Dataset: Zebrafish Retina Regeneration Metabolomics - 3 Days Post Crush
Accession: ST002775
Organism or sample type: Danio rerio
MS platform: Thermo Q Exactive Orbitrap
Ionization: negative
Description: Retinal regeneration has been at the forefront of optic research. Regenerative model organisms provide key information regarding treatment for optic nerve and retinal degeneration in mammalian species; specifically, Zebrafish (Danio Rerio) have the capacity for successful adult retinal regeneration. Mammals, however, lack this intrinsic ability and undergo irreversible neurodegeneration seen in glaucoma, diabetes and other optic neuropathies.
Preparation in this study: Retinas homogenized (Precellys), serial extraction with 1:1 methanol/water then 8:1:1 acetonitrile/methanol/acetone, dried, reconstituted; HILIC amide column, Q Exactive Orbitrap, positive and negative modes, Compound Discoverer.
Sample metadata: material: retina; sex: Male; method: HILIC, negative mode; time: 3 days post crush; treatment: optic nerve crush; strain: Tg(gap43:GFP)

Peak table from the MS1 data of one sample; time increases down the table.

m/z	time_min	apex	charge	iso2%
332.884	1.56	9.9e4	-	-
121.029	1.58	2.1e6	-	-
165.933	1.58	5.9e5	-	-
243.766	1.58	1.8e5	-	-
241.768	1.58	1.3e5	-	-
207.085	1.58	1.0e5	-	-
184.822	1.60	2.0e6	-	-
176.849	1.60	1.0e6	-	-
203.903	1.60	4.9e5	-	-
266.934	1.60	4.6e5	-	-
264.936	1.60	4.2e5	-	-
196.837	1.60	3.4e5	-	-
282.751	1.60	3.3e5	-	-
373.103	1.60	2.7e5	-	-
302.854	1.60	2.4e5	-	-
307.900	1.60	1.9e5	-	-
280.768	1.60	1.6e5	-	-
80.917	1.60	1.5e5	-	-
289.972	1.60	1.4e5	-	-
278.770	1.60	1.4e5	-	-
259.794	1.60	1.3e5	-	-
229.958	1.60	1.0e5	-	-
143.107	1.62	1.6e6	-	-
147.029	1.62	1.4e6	-	-
141.017	1.62	1.2e6	-	-
137.035	1.62	9.4e5	1	-
182.988	1.62	7.6e5	-	-
163.935	1.62	6.1e5	-	-
182.840	1.62	5.0e5	-	-
80.917	1.62	4.4e5	-	-
198.799	1.62	2.2e5	-	-
287.974	1.62	1.7e5	-	-
200.797	1.62	1.5e5	-	-
162.077	1.62	1.1e5	-	-
200.002	1.62	1.0e5	-	-
218.960	1.62	9.9e4	-	-
131.034	1.63	1.3e6	-	-
99.008	1.65	1.8e6	-	-
158.950	1.65	1.3e6	-	-
131.070	1.65	3.6e5	-	-
308.992	1.65	2.9e5	-	-
176.904	1.65	2.4e5	-	-
262.846	1.65	1.4e5	-	-
233.932	1.65	1.2e5	-	-
129.018	1.67	1.3e6	-	-
240.875	1.67	3.0e5	-	-
174.906	1.67	3.0e5	-	-
306.994	1.67	2.2e5	-	-
138.875	1.67	2.1e5	-	-
160.921	1.67	1.8e5	-	-
159.950	1.67	1.6e5	-	-
260.848	1.67	1.3e5	-	-
270.929	1.67	1.1e5	-	-
238.877	1.69	2.7e5	-	-
235.974	1.69	1.1e5	-	-
136.891	1.70	1.4e6	-	-
131.034	1.70	1.4e6	1	-
115.943	1.70	2.5e5	-	-
137.035	1.72	9.1e5	-	-
135.050	1.72	6.5e5	-	-
164.002	1.72	2.5e5	-	-
118.910	1.72	1.1e5	-	-
120.908	1.72	1.1e5	-	-
177.040	1.74	6.1e5	-	-
220.835	1.74	5.1e5	-	-
165.894	1.74	3.6e5	-	-
137.024	1.74	3.4e5	-	-
120.019	1.74	3.1e5	-	-
227.067	1.74	2.7e5	-	-
84.008	1.76	1.7e6	-	-
166.087	1.76	1.3e6	1	-
218.837	1.76	5.0e5	-	-
136.877	1.76	4.0e5	-	-
138.875	1.76	3.7e5	-	-
313.899	1.76	1.3e5	-	-
315.897	1.76	1.2e5	-	-
233.030	1.76	1.2e5	-	-
137.035	1.77	6.8e5	-	-
167.034	1.77	1.4e5	-	-
140.872	1.77	1.3e5	-	-
173.973	1.77	1.2e5	-	-
139.944	1.77	1.1e5	-	-
221.946	1.77	1.0e5	-	-
137.043	1.79	1.9e6	-	-
135.050	1.79	9.9e5	-	-
173.045	1.79	3.8e5	-	-
154.009	1.79	1.6e5	-	-
263.044	1.79	1.2e5	-	-
256.967	1.81	2.7e5	-	-
171.975	1.81	2.4e5	-	-
127.003	1.81	1.8e5	-	-
227.087	1.81	1.0e5	-	-
151.990	1.81	9.9e4	-	-
115.003	1.83	1.2e6	-	-
191.019	1.83	2.9e5	-	-
196.025	1.83	2.7e5	-	-
124.006	1.83	2.2e5	-	-
97.028	1.83	1.4e5	-	-
193.023	1.83	1.0e5	-	-
129.018	1.84	1.5e6	-	-
99.925	1.84	1.2e6	-	-
119.975	1.84	1.2e6	-	-
129.055	1.84	8.5e5	-	-
131.070	1.84	7.8e5	-	-
233.103	1.84	6.8e5	-	-
186.113	1.84	6.6e5	-	-
253.012	1.84	3.0e5	-	-
149.993	1.84	2.6e5	-	-
227.093	1.84	2.2e5	-	-
115.948	1.84	2.0e5	-	-
190.965	1.84	1.9e5	-	-
124.987	1.84	1.8e5	-	-
165.019	1.84	1.7e5	-	-
280.032	1.84	1.6e5	-	-
392.167	1.84	1.6e5	-	-
176.817	1.84	1.4e5	-	-
171.066	1.84	1.4e5	-	-
112.039	1.84	1.3e5	-	-
223.997	1.84	1.2e5	-	-
127.998	1.84	1.2e5	-	-
182.988	1.86	7.8e5	-	-
273.048	1.86	5.0e5	-	-
203.056	1.86	4.1e5	-	-
213.015	1.86	4.1e5	-	-
147.011	1.86	2.3e5	-	-
190.018	1.86	2.1e5	-	-
247.119	1.86	2.0e5	-	-
310.903	1.86	1.7e5	-	-
92.049	1.86	1.6e5	-	-
187.024	1.86	1.5e5	-	-
236.905	1.86	1.3e5	-	-
157.947	1.86	1.0e5	-	-
151.060	1.88	1.9e6	1	-
101.023	1.88	7.1e5	-	-
232.925	1.88	6.3e5	-	-
157.050	1.88	3.0e5	-	-
243.160	1.88	2.0e5	-	-
284.078	1.88	2.0e5	-	-
208.986	1.88	1.3e5	-	-
209.051	1.88	1.3e5	-	-
302.052	1.88	1.1e5	-	-
215.092	1.88	1.1e5	-	-
351.222	1.88	1.1e5	-	-
254.961	1.88	9.9e4	-	-
185.009	1.89	1.5e6	-	-
183.006	1.89	9.2e5	-	-
158.942	1.89	4.7e5	-	-
286.000	1.89	4.3e5	-	-
139.006	1.89	2.9e5	-	-
258.965	1.89	2.5e5	-	-
193.999	1.89	2.0e5	-	-
329.153	1.89	1.5e5	-	-
215.014	1.89	1.4e5	-	-
233.924	1.89	1.3e5	-	-
152.995	1.89	1.3e5	-	-
189.076	1.89	1.2e5	-	-
154.947	1.89	1.1e5	-	-
113.060	1.89	1.0e5	-	-
116.920	1.89	1.0e5	-	-
83.013	1.89	1.0e5	-	-
342.998	1.89	9.9e4	-	-
172.957	1.91	9.4e5	1	-
254.992	1.91	2.6e5	-	-
127.003	1.91	2.2e5	-	-
232.979	1.91	1.6e5	-	-
253.936	1.91	1.4e5	-	-
173.957	1.91	1.1e5	-	-
266.054	1.91	1.0e5	-	-
136.042	1.93	2.7e5	-	-
127.016	1.93	1.8e5	-	-
100.925	1.93	1.6e5	-	-
292.947	1.93	1.4e5	-	-
393.279	1.93	1.0e5	-	-
129.018	1.95	1.4e6	-	-
218.043	1.95	1.4e6	1	-
293.177	1.95	1.4e6	1	-
208.047	1.95	1.2e6	-	-
99.925	1.95	1.1e6	-	-
131.070	1.95	8.8e5	-	-
177.040	1.95	8.2e5	-	-
288.995	1.95	7.9e5	-	-
213.017	1.95	3.2e5	-	-
245.984	1.95	2.6e5	-	-
201.004	1.95	2.6e5	-	-
111.008	1.95	2.3e5	-	-
124.971	1.95	2.3e5	-	-
181.050	1.95	2.1e5	-	-
187.097	1.95	1.9e5	-	-
235.974	1.95	1.6e5	-	-
295.071	1.95	1.5e5	-	-
199.024	1.95	1.4e5	-	-
238.997	1.95	1.3e5	-	-
271.023	1.95	1.3e5	-	-
142.943	1.95	1.3e5	-	-
187.061	1.95	1.2e5	-	-
138.046	1.95	1.1e5	-	-
125.023	1.95	1.0e5	-	-
223.002	1.95	1.0e5	-	-
114.948	1.96	1.6e6	-	-
232.028	1.96	1.2e6	-	-
